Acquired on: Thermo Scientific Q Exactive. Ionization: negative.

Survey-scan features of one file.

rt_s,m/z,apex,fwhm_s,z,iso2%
149,223.170,8.7e5,5,1,-
149,545.314,3.1e5,6,-,-
149,258.991,2.2e5,5,-,-
149,339.199,2.0e5,4,-,-
149,367.165,1.8e5,4,-,-
149,356.154,1.7e5,3,-,-
149,149.133,1.6e5,5,-,-
149,552.298,1.6e5,5,-,-
149,239.129,1.5e5,6,-,-
149,355.167,1.4e5,2,-,-
149,399.184,1.3e5,6,-,-
149,293.611,1.2e5,2,-,-
149,180.030,1.2e5,12,-,-
149,296.118,1.2e5,4,-,-
149,291.124,6.2e5,5,-,-
149,313.238,1.8e5,4,-,-
149,449.150,1.5e5,4,-,-
149,529.283,1.5e5,8,-,-
149,335.653,1.3e5,8,-,-
149,294.985,1.2e5,4,-,-
149,213.186,8.0e5,5,1,-
149,221.154,5.6e5,5,1,-
149,299.075,2.1e5,5,-,-
149,345.243,1.8e5,7,-,-
149,358.172,1.4e5,9,-,-
149,316.633,1.3e5,6,-,-
149,359.180,1.2e5,2,-,-
149,263.140,1.2e5,5,-,-
149,627.520,1.2e5,5,-,-
149,283.987,1.9e5,6,-,-
149,451.150,1.6e5,6,-,-
149,356.676,1.2e5,10,-,-
149,352.158,1.2e5,3,-,-
149,166.051,1.2e5,12,-,-
150,255.367,7.8e5,3,-,-
150,283.420,7.0e5,2,1,-
150,242.122,6.7e5,5,1,-
150,401.200,6.1e5,5,1,-
150,193.123,5.3e5,5,1,-
150,293.139,3.0e5,7,-,-
150,288.610,1.4e5,3,-,-
150,334.161,2.8e5,5,2,-
150,314.582,1.8e5,6,2,-
150,315.196,6.9e5,6,1,-
150,244.137,6.4e5,5,1,-
150,357.101,3.9e5,5,-,-
150,417.195,3.4e5,6,-,-
150,222.085,2.2e5,5,-,-
150,655.550,1.4e5,4,-,-
151,531.299,8.0e5,8,1,-
151,273.091,1.4e5,5,-,-
151,319.227,2.8e5,10,-,-
152,419.190,1.5e5,3,-,-
152,387.238,4.1e5,6,1,-
152,240.106,1.3e5,4,-,-
152,317.212,2.7e5,9,1,-
152,276.029,2.2e5,5,-,-
152,134.894,1.6e5,13,-,-
152,293.212,1.1e5,9,-,-
152,353.048,1.1e5,4,-,-
152,327.154,4.4e5,6,2,-
152,154.947,1.4e5,13,-,-
152,173.118,1.4e5,6,-,-
153,363.165,2.7e5,6,2,-
153,197.154,2.1e5,8,-,-
153,799.008,2.0e5,8,-,-
153,340.161,1.4e5,5,-,-
153,329.170,7.3e5,7,2,-
153,473.247,1.9e5,6,-,-
153,486.255,1.9e5,4,2,-
153,297.614,6.6e5,6,2,-
153,485.248,3.5e5,4,2,-
153,474.256,3.1e5,6,2,-
153,255.197,2.7e5,5,-,-
153,679.316,2.1e5,7,-,-
154,462.758,7.2e5,6,1,-
154,299.259,7.2e5,7,1,-
154,697.290,3.1e5,8,1,-
154,274.048,2.7e5,5,2,-
154,475.263,2.5e5,6,2,-
154,415.321,2.4e5,5,1,-
154,415.143,1.4e5,6,-,-
154,546.319,1.3e5,12,-,-
154,185.154,5.9e5,6,1,-
154,594.240,5.8e5,5,1,9
154,263.130,4.7e5,8,2,-
154,283.115,3.1e5,5,-,-
154,255.105,2.7e5,3,-,-
154,169.123,1.9e5,8,-,-
154,443.352,1.8e5,4,-,-
154,257.175,1.7e5,5,-,-
154,927.529,1.1e5,6,-,-
154,694.273,1.1e5,7,-,-
154,183.139,1.1e5,12,-,-
155,274.099,2.7e5,4,-,-
155,329.086,2.5e5,5,-,-
155,264.138,2.7e5,5,-,-
156,295.227,3.3e5,10,1,-
156,463.261,2.6e5,6,-,-
156,605.405,1.8e5,5,-,-
